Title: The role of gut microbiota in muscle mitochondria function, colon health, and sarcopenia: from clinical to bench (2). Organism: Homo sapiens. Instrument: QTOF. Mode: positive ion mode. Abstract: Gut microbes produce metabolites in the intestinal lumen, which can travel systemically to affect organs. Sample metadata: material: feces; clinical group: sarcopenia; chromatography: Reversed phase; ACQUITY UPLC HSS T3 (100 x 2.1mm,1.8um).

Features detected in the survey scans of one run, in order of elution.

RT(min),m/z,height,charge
2.31,216.101,4.8e2,-
2.31,254.140,3.4e2,-
2.31,289.939,3.1e2,-
2.31,305.149,3.1e2,-
2.32,192.067,1.3e3,-
2.32,156.102,9.8e2,-
2.32,105.070,9.5e2,-
2.32,359.191,8.3e2,-
2.32,122.096,7.7e2,-
2.32,224.089,7.0e2,-
2.32,276.133,5.3e2,-
2.32,221.128,3.0e2,-
2.32,347.124,6.3e2,-
2.32,214.051,6.1e2,-
2.32,244.119,5.2e2,-
2.32,132.048,4.6e2,-
2.32,86.061,4.5e2,-
2.33,174.059,8.6e2,-
2.33,345.202,6.0e2,-
2.33,228.123,5.9e2,-
2.33,199.095,5.1e2,-
2.33,369.201,5.0e2,-
2.33,335.162,4.6e2,-
2.33,356.191,3.3e2,-
2.33,203.139,3.2e2,-
2.33,272.936,3.0e2,-
2.33,156.978,2.9e2,-
2.33,230.157,2.8e2,-
2.34,211.143,1.4e3,-
2.34,266.124,1.0e3,-
2.34,188.184,9.3e2,-
2.34,303.135,5.0e2,-
2.34,297.178,4.2e2,-
2.34,139.075,4.0e2,-
2.34,332.181,3.5e2,-
2.34,170.154,3.5e2,-
2.34,183.102,3.4e2,-
2.34,317.149,3.3e2,-
2.34,339.164,2.8e2,-
2.35,338.170,8.1e2,-
2.35,270.146,7.0e2,-
2.35,218.139,6.8e2,-
2.35,283.201,6.0e2,-
2.35,232.111,4.4e2,-
2.35,297.144,3.9e2,-
2.35,267.169,3.9e2,-
2.35,302.175,3.9e2,-
2.35,148.106,3.6e2,-
2.35,151.093,3.4e2,-
2.35,163.117,2.9e2,-
2.36,191.089,1.1e3,-
2.36,302.138,7.0e2,-
2.36,252.181,4.9e2,-
2.36,164.123,4.5e2,-
2.36,289.125,3.9e2,-
2.36,253.159,3.6e2,-
2.36,353.175,2.8e2,-
2.36,701.281,2.8e2,-
2.37,294.144,6.3e2,-
2.37,291.134,5.9e2,-
2.37,200.091,4.2e2,-
2.37,264.135,4.0e2,-
2.37,295.128,3.8e2,-
2.37,146.061,8.4e2,-
2.37,251.020,4.7e2,-
2.37,159.092,4.7e2,-
2.37,229.038,3.6e2,-
2.37,79.055,3.3e2,-
2.38,175.030,1.0e3,-
2.38,89.059,9.1e2,-
2.38,133.086,8.9e2,-
2.38,169.017,6.1e2,-
2.38,130.065,4.0e2,-
2.38,132.081,3.9e2,-
2.38,85.065,3.6e2,-
2.38,482.186,3.6e2,-
2.38,250.089,3.1e2,-
2.39,224.128,1.1e3,-
2.39,343.196,1.1e3,-
2.39,249.123,8.8e2,-
2.39,423.182,3.6e2,-
2.39,146.117,3.6e2,-
2.39,314.176,2.9e2,-
2.40,231.170,1.3e3,-
2.41,177.050,1.5e3,-
2.41,246.018,1.2e3,-
2.41,185.012,1.0e3,-
2.41,228.008,1.0e3,-
2.41,212.059,7.7e2,-
2.41,287.134,7.3e2,-
2.41,318.075,7.2e2,-
2.41,317.090,7.1e2,-
2.41,184.018,5.4e2,-
2.41,234.029,4.7e2,-
2.41,181.086,3.4e2,-
2.42,210.112,1.1e3,-
2.42,56.966,6.2e2,-
2.42,253.036,5.0e2,-
2.42,229.074,4.2e2,-
2.42,73.065,4.2e2,-
